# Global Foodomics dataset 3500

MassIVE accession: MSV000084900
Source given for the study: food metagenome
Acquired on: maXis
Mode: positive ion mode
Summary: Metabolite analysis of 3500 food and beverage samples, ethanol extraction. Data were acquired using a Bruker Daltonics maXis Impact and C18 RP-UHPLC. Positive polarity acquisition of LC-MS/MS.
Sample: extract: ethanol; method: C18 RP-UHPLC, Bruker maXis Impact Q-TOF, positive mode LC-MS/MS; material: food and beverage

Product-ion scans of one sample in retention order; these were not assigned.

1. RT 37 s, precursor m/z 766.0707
strong (>30%): 145.0465 644.0125
medium (5-30%): 645.0142
weak (<5%): 391.5196

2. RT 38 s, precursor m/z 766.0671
strong (>30%): 145.0457 644.0092
medium (5-30%): 645.0128 146.0466
weak (<5%): 644.9675

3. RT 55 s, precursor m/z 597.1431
strong (>30%): 243.0479 377.0819
medium (5-30%): 163.0378 244.0547 378.0837 215.0515
weak (<5%): 197.0402 359.0700

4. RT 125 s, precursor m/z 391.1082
strong (>30%): 195.0870
medium (5-30%): 163.0386 196.0909 138.0663
weak (<5%): 145.0272 273.0289 135.0445 287.0628 237.0076 164.0371 357.0718 143.0013

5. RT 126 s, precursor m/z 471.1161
strong (>30%): 163.0379
medium (5-30%): 195.0881 297.0501 429.0709 273.0270 164.0405 411.0671 145.0273 315.0573 255.0170 84.9586 135.0444 237.0105 267.0444 218.9966 185.0107 430.0779 361.0504 393.0516
weak (<5%): 274.0282

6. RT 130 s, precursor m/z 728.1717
strong (>30%): 377.0843
medium (5-30%): 163.0387 378.0878
weak (<5%): 355.1040 215.0482 164.0415 379.0884 359.0727

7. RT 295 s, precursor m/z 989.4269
strong (>30%): 989.4180
medium (5-30%): 163.0614 145.0502 987.4135
weak (<5%): 986.9086

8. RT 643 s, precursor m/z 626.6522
strong (>30%): 623.0339 624.0317
medium (5-30%): 190.9026 541.0125 625.0303 542.0099 622.0259 415.9748 478.9887 559.0266 477.9820

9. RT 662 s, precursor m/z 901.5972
strong (>30%): 901.5978
medium (5-30%): 475.2896
weak (<5%): 898.3708 203.1265 87.0435 765.4977 591.3645 899.6075 707.4590 533.3511

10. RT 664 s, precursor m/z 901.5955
strong (>30%): 901.5958
medium (5-30%): 899.1133
weak (<5%): 649.3984 475.2981 533.3337 899.6241 650.4157 878.5958 87.0447

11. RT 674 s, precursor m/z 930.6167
strong (>30%): 930.6203
medium (5-30%): 649.4205 475.2877 928.1346
weak (<5%): 417.2498 881.5914 928.6480 198.8665 87.0443 765.4886 99.0813 203.1230

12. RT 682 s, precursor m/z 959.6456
strong (>30%): 959.6388
medium (5-30%): 87.0437 707.4563 533.3293 957.6666
weak (<5%): 823.5432 591.3722 957.1628 649.4122 881.5773 824.5670 708.4551
